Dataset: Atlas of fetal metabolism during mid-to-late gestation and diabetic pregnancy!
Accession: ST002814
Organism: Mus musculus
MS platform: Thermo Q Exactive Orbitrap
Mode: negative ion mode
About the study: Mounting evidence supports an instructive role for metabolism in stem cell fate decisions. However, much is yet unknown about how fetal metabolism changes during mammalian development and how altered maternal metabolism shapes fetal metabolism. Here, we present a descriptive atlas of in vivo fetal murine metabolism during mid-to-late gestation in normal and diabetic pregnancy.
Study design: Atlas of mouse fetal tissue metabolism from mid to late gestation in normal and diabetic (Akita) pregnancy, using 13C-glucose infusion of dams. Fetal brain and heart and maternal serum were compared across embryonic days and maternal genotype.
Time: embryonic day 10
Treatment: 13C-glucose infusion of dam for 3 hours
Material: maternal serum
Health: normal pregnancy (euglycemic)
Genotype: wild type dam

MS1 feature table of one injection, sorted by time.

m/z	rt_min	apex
325.144	7.52	6.7e4
175.060	7.52	6.6e4
89.000	7.52	6.2e4
521.031	7.52	5.7e4
99.043	7.52	5.3e4
152.034	7.52	5.1e4
491.121	7.52	4.3e4
193.034	7.57	3.7e5
188.103	7.57	3.6e5
146.058	7.57	3.0e5
553.186	7.57	2.9e5
313.112	7.57	2.8e5
549.173	7.57	2.8e5
548.170	7.57	2.6e5
246.952	7.57	2.5e5
550.176	7.57	2.3e5
113.034	7.57	2.0e5
554.190	7.57	1.8e5
317.128	7.57	1.7e5
187.060	7.57	1.7e5
291.129	7.57	1.7e5
191.055	7.57	1.5e5
167.042	7.57	1.4e5
382.046	7.57	1.4e5
340.144	7.57	1.2e5
417.186	7.57	1.2e5
552.185	7.57	1.2e5
253.055	7.57	1.0e5
125.034	7.57	9.1e4
114.018	7.57	8.7e4
356.148	7.57	8.6e4
526.117	7.57	8.0e4
556.196	7.57	7.4e4
400.969	7.57	7.2e4
155.058	7.57	6.3e4
236.076	7.62	2.9e5
145.015	7.62	2.1e5
267.091	7.62	1.8e5
272.108	7.62	1.5e5
173.008	7.62	1.1e5
267.071	7.62	9.9e4
297.971	7.62	9.4e4
247.950	7.62	8.9e4
371.081	7.62	8.9e4
361.091	7.62	8.7e4
402.970	7.62	7.6e4
176.055	7.62	5.5e4
445.081	7.62	5.5e4
289.069	7.67	4.4e5
166.016	7.67	3.3e5
170.995	7.67	2.2e5
144.005	7.67	2.0e5
145.049	7.67	2.0e5
245.954	7.67	2.0e5
273.006	7.67	2.0e5
324.092	7.67	1.6e5
217.082	7.67	1.3e5
116.927	7.67	9.3e4
192.021	7.67	8.9e4
341.108	7.67	6.9e4
343.044	7.72	4.0e5
444.170	7.72	1.4e5
199.036	7.72	1.3e5
182.954	7.72	1.2e5
155.045	7.72	1.1e5
425.109	7.72	7.6e4
171.018	7.77	2.4e5
130.999	7.77	2.3e5
461.082	7.77	2.1e5
545.102	7.81	4.8e5
584.078	7.81	4.0e5
291.209	7.81	3.6e5
484.098	7.81	2.6e5
107.028	7.81	9.8e4
616.095	7.86	3.1e5
674.039	7.86	2.6e5
163.977	7.86	2.6e5
80.231	7.86	2.3e5
164.567	7.86	2.2e5
140.000	7.86	2.0e5
505.036	7.86	1.8e5
228.989	7.86	1.6e5
697.013	7.91	4.8e5
896.900	7.91	4.6e5
496.545	7.91	3.9e5
244.000	7.91	3.8e5
73.229	7.91	3.7e5
993.096	7.91	3.4e5
73.342	7.91	3.3e5
989.605	7.91	3.2e5
183.991	7.91	2.8e5
647.082	7.91	2.4e5
312.907	7.91	2.3e5
200.994	7.91	2.2e5
155.969	7.91	2.1e5
981.112	7.91	2.0e5
125.985	7.91	1.9e5
167.959	7.91	1.6e5
141.980	7.91	1.5e5
597.598	7.91	1.5e5
269.008	7.91	1.5e5
729.056	7.91	1.4e5
109.901	7.91	1.4e5
627.110	7.96	4.4e5
247.093	7.96	3.8e5
71.455	7.96	3.6e5
321.041	7.96	3.3e5
80.118	7.96	2.9e5
908.090	7.96	2.8e5
643.589	7.96	2.5e5
157.522	7.96	2.5e5
659.008	7.96	2.4e5
808.608	7.96	2.3e5
826.582	7.96	2.2e5
478.070	7.96	2.2e5
109.902	7.96	2.1e5
670.054	7.96	1.8e5
183.029	7.96	1.4e5
540.115	7.96	1.3e5
578.149	7.96	1.3e5
114.969	7.96	1.0e5
86.022	7.96	9.9e4
71.567	7.96	8.7e4
743.574	8.01	2.7e5
313.115	8.01	2.7e5
273.072	8.01	2.7e5
291.109	8.01	2.6e5
742.072	8.01	2.5e5
313.033	8.01	2.5e5
313.200	8.01	2.4e5
811.101	8.01	2.3e5
313.071	8.01	2.3e5
488.056	8.01	2.2e5
476.082	8.01	1.8e5
908.592	8.01	1.4e5
352.014	8.01	1.3e5
115.002	8.01	1.2e5
91.899	8.01	9.5e4
146.044	8.06	4.0e5
583.171	8.06	3.5e5
493.039	8.06	3.4e5
369.008	8.06	2.8e5
156.042	8.06	1.8e5
246.016	8.06	1.5e5
366.985	8.06	1.4e5
77.296	8.06	1.1e5
159.112	8.06	9.4e4
291.060	8.11	4.7e5
328.934	8.11	2.2e5
341.997	8.17	4.0e5
160.060	8.17	2.3e5
674.031	8.17	2.2e5
507.029	8.17	1.6e5
306.076	8.17	1.4e5
384.987	8.21	4.4e5
311.018	8.21	3.5e5
506.030	8.21	2.8e5
313.109	8.21	2.4e5
272.032	8.21	2.0e5
123.042	8.21	1.6e5
180.497	8.21	1.5e5
976.126	8.21	1.4e5
157.096	8.21	1.3e5
182.897	8.21	1.2e5
115.038	8.21	1.1e5
75.893	8.21	7.0e4
667.055	8.26	3.3e5
329.119	8.26	2.9e5
328.980	8.26	2.8e5
672.548	8.26	2.3e5
291.041	8.26	1.7e5
665.061	8.26	1.7e5
291.152	8.31	3.2e5
91.243	8.31	3.1e5
173.997	8.31	2.9e5
330.095	8.31	2.6e5
836.068	8.31	1.9e5
166.021	8.31	1.7e5
313.196	8.31	1.5e5
131.033	8.31	1.1e5
171.005	8.37	4.4e5
224.022	8.37	4.3e5
291.145	8.37	3.4e5
163.991	8.37	3.0e5
312.990	8.37	2.5e5
274.104	8.37	2.5e5
182.936	8.37	1.6e5
659.243	8.37	1.2e5
658.879	8.37	1.2e5
200.957	8.37	8.9e4
668.552	8.42	4.3e5
173.007	8.42	2.9e5
291.056	8.42	2.5e5
671.550	8.42	2.4e5
229.011	8.42	1.7e5
187.071	8.42	1.2e5
134.959	8.42	1.0e5
256.235	8.42	8.7e4
145.538	8.42	6.6e4
503.533	8.47	4.3e5
